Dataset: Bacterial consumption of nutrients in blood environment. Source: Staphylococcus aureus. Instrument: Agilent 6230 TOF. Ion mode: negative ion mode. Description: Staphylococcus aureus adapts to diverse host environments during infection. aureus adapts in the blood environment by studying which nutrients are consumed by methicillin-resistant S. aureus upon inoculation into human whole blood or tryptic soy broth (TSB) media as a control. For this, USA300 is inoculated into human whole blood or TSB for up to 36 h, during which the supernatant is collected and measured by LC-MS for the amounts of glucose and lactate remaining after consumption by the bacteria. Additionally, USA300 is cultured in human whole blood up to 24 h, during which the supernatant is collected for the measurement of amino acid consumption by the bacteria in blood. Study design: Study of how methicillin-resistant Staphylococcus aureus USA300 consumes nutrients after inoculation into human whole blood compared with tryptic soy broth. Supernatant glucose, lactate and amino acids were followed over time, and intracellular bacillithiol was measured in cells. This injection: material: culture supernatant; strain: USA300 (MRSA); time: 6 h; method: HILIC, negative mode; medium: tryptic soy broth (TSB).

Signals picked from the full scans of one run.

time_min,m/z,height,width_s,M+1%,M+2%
0.75,237.984,8.9e5,6,10,11
0.75,188.987,2.9e5,5,7,5
0.75,217.016,1.8e5,5,11,-
0.75,203.001,1.7e5,5,10,-
0.75,112.936,1.5e5,6,-,-
0.75,226.016,5.2e4,5,-,-
0.77,187.006,7.4e5,6,9,-
0.79,305.068,1.9e5,7,15,-
0.79,605.121,1.2e5,8,27,15
0.79,269.978,7.8e4,7,-,-
0.79,254.963,5.5e4,6,-,-
0.80,126.952,1.5e6,8,3,10
0.80,124.983,1.2e5,9,-,-
0.80,303.963,1.1e5,8,-,-
0.80,1047.954,9.1e4,10,26,13
0.80,170.942,5.2e4,8,-,-
0.82,241.980,1.2e5,7,-,-
0.82,110.974,5.8e4,9,-,-
0.82,228.982,5.4e4,274,-,-
0.84,271.989,1.1e6,8,10,12
0.84,80.916,5.3e5,9,-,-
0.84,178.840,2.0e5,6,10,90
0.85,78.918,5.3e5,9,-,-
0.85,227.973,3.6e5,5,-,-
0.85,257.973,3.6e5,8,8,-
0.85,124.923,1.8e5,9,3,109
0.85,222.763,1.0e5,13,-,-
0.85,224.761,8.2e4,12,-,-
0.87,206.995,1.6e5,10,9,7
0.87,302.000,1.3e5,8,10,-
0.87,485.281,1.0e5,7,36,6
0.89,311.000,7.2e4,14,13,13
1.02,173.008,6.1e6,11,7,2
1.02,129.018,4.1e5,14,6,2
1.02,85.029,2.0e5,10,5,-
1.02,115.001,1.2e5,5,-,-
1.02,250.143,7.9e4,4,-,-
1.02,209.807,5.4e4,6,-,-
1.04,174.838,1.5e5,8,-,-
1.04,176.831,6.4e4,6,9,-
1.05,199.806,8.4e4,21,-,-
1.05,410.219,7.9e4,5,-,-
1.05,329.151,7.9e4,4,23,-
1.05,292.166,6.5e4,4,-,-
1.10,165.018,1.9e5,6,-,-
1.10,200.092,1.9e5,5,-,-
1.10,357.165,1.3e5,4,23,-
1.12,165.054,1.3e6,4,11,-
1.12,201.031,1.1e6,4,11,36
1.12,244.081,3.7e5,5,-,-
1.12,258.097,2.3e5,5,13,-
1.12,331.117,2.0e5,3,-,-
1.12,535.109,1.5e5,4,-,-
1.12,343.149,1.2e5,4,-,-
1.12,270.090,9.0e4,5,-,-
1.12,294.074,7.0e4,4,-,-
1.12,362.021,6.9e4,20,-,-
1.14,565.120,1.8e5,5,-,-
1.14,272.108,1.2e5,6,-,-
1.14,280.059,9.8e4,5,-,-
1.14,329.135,8.5e4,4,-,-
1.14,220.028,5.7e4,6,-,-
1.15,167.047,8.3e5,5,7,36
1.15,131.070,7.7e5,5,7,-
1.15,237.984,4.2e5,16,26,11
1.15,373.124,2.2e5,5,21,-
1.15,135.970,1.9e5,14,-,-
1.15,595.130,1.6e5,5,32,-
1.15,268.093,8.7e4,5,-,-
1.15,150.979,7.4e4,5,-,-
1.15,217.029,6.0e4,3,-,-
1.15,387.141,5.3e4,4,-,-
1.17,315.119,1.9e6,5,16,-
1.17,145.013,1.2e6,5,6,-
1.17,175.023,5.1e5,5,8,-
1.17,216.051,2.2e5,4,-,-
1.17,516.183,1.8e5,4,28,9
1.17,181.049,1.7e5,5,-,-
1.17,541.167,1.3e5,4,-,-
1.17,631.246,1.3e5,5,31,-
1.17,187.023,1.2e5,4,-,-
1.17,168.980,1.1e5,14,6,-
1.17,272.069,1.1e5,3,-,-
1.17,355.067,1.0e5,5,-,-
1.17,189.004,1.0e5,4,-,-
1.17,101.023,8.3e4,5,-,-
1.17,140.996,7.8e4,6,-,-
1.17,138.970,7.7e4,8,-,-
1.17,481.151,5.5e4,4,-,-
1.17,105.017,5.2e4,6,-,-
1.19,103.003,2.8e6,5,4,-
1.19,117.019,1.4e6,4,5,-
1.19,59.014,5.1e5,5,-,-
1.19,238.084,2.7e5,3,12,34
1.19,202.106,1.1e5,3,-,-
1.19,87.008,9.8e4,12,-,-
1.19,73.029,6.8e4,4,-,-
1.19,313.055,5.9e4,4,-,-
1.20,161.045,1.4e5,10,-,-
1.20,359.061,1.0e5,4,18,-
1.22,191.019,2.1e7,10,8,2
1.22,405.028,2.1e5,4,-,-
1.22,111.008,1.5e5,11,8,-
1.22,389.072,6.6e4,4,-,-
1.24,504.148,8.4e4,12,-,-
1.25,416.130,5.7e5,18,18,5
1.25,203.016,1.2e5,9,-,-
1.25,347.144,6.4e4,11,-,-
1.25,608.158,6.2e4,5,27,-
1.25,833.269,5.7e4,4,41,-
1.27,179.055,1.3e6,7,8,2
1.27,133.013,1.1e6,8,6,-
1.27,646.257,1.4e5,6,36,-
1.27,207.003,6.0e4,4,-,-
1.29,89.024,6.7e6,8,4,-
1.29,125.000,4.2e6,7,4,33
1.29,135.029,7.5e5,9,6,2
1.29,133.045,6.1e5,6,-,-
1.29,134.864,4.6e5,4,-,-
1.29,132.867,4.2e5,4,-,-
1.29,177.039,2.1e5,10,-,-
1.29,136.862,1.7e5,4,-,-
1.29,147.028,1.3e5,12,-,-
1.29,1108.044,1.2e5,9,29,7
1.29,213.015,6.2e4,9,-,-
1.30,187.041,2.7e6,7,-,-
1.30,186.044,7.0e5,7,-,-
1.30,147.063,1.7e5,9,7,-
1.30,243.967,1.3e5,8,16,-
1.30,185.041,6.5e4,9,-,-
1.30,189.046,6.1e4,9,-,-
1.32,119.034,5.6e5,9,5,1
1.32,188.048,2.6e5,7,-,-
1.32,218.066,1.9e5,8,10,-
1.32,188.951,1.8e5,9,-,-
1.32,183.041,8.6e4,10,-,-
1.37,248.075,1.0e5,16,-,-
1.39,774.329,5.6e4,10,43,13
1.45,514.108,5.3e4,11,-,-
1.48,204.049,5.4e4,18,-,-
1.50,646.257,2.4e5,4,32,11
1.50,215.065,1.3e5,6,-,-
1.50,369.044,6.8e4,5,-,-
1.50,433.086,5.8e4,15,-,-
1.52,443.176,4.1e5,5,25,-
1.52,271.990,2.1e5,6,-,-
1.52,311.079,1.8e5,4,19,-
1.52,175.034,5.6e4,14,-,-
1.53,483.246,1.5e6,3,-,-
1.53,277.095,9.4e5,4,15,36
1.53,355.064,9.3e5,4,-,-
1.53,241.118,4.9e5,4,13,-
1.53,582.313,3.9e5,3,-,-
1.53,454.132,2.4e5,3,-,-
1.53,376.163,2.2e5,4,-,-
1.53,404.146,1.7e5,3,36,-
1.53,550.224,9.6e4,4,-,-
1.53,184.975,8.9e4,6,-,-
1.53,556.243,8.7e4,5,-,-
1.53,160.060,5.7e4,7,-,-
1.53,535.189,5.0e4,7,-,-
1.55,257.077,7.3e6,5,13,5
1.55,128.034,5.6e6,5,6,1
1.55,370.161,2.8e6,4,20,-
1.55,112.936,2.0e6,9,-,-
1.55,469.230,1.5e6,4,26,-
1.55,501.202,5.2e5,4,-,-
1.55,166.965,3.8e5,7,4,-
1.55,339.094,3.8e5,3,14,-
1.55,223.044,3.8e5,14,-,-
1.55,114.933,1.9e5,9,-,-
1.55,168.980,1.8e5,8,-,-
1.55,174.040,1.5e5,18,-,-
1.55,144.029,9.7e4,6,-,-
1.55,273.073,9.0e4,6,-,-
1.55,377.157,8.3e4,7,-,-
1.55,476.154,6.4e4,19,-,-
1.55,420.143,5.9e4,4,-,-
1.57,356.146,3.1e6,4,19,3
1.57,164.011,2.9e6,8,-,-
1.57,209.029,2.8e6,10,8,2
1.57,226.011,1.5e6,6,-,-
1.57,487.186,1.0e6,5,25,-
1.57,166.008,9.7e5,8,-,-
1.57,388.118,6.2e5,5,-,-
1.57,165.019,1.9e5,6,-,-
1.57,275.088,1.8e5,12,-,-
1.57,242.026,1.7e5,4,-,-
1.57,554.283,1.5e5,4,33,-
1.57,167.006,1.0e5,5,-,-
1.57,586.254,8.2e4,4,-,-
1.57,136.989,7.1e4,8,-,-
1.57,213.007,7.1e4,9,-,-
1.57,473.156,7.0e4,7,31,-
1.57,197.012,6.7e4,11,-,-
1.57,441.200,6.2e4,4,-,-
1.58,455.214,2.2e6,4,24,-
1.58,263.079,1.3e6,5,15,35
1.58,227.102,7.6e5,4,12,-
1.58,135.029,5.4e5,7,-,-
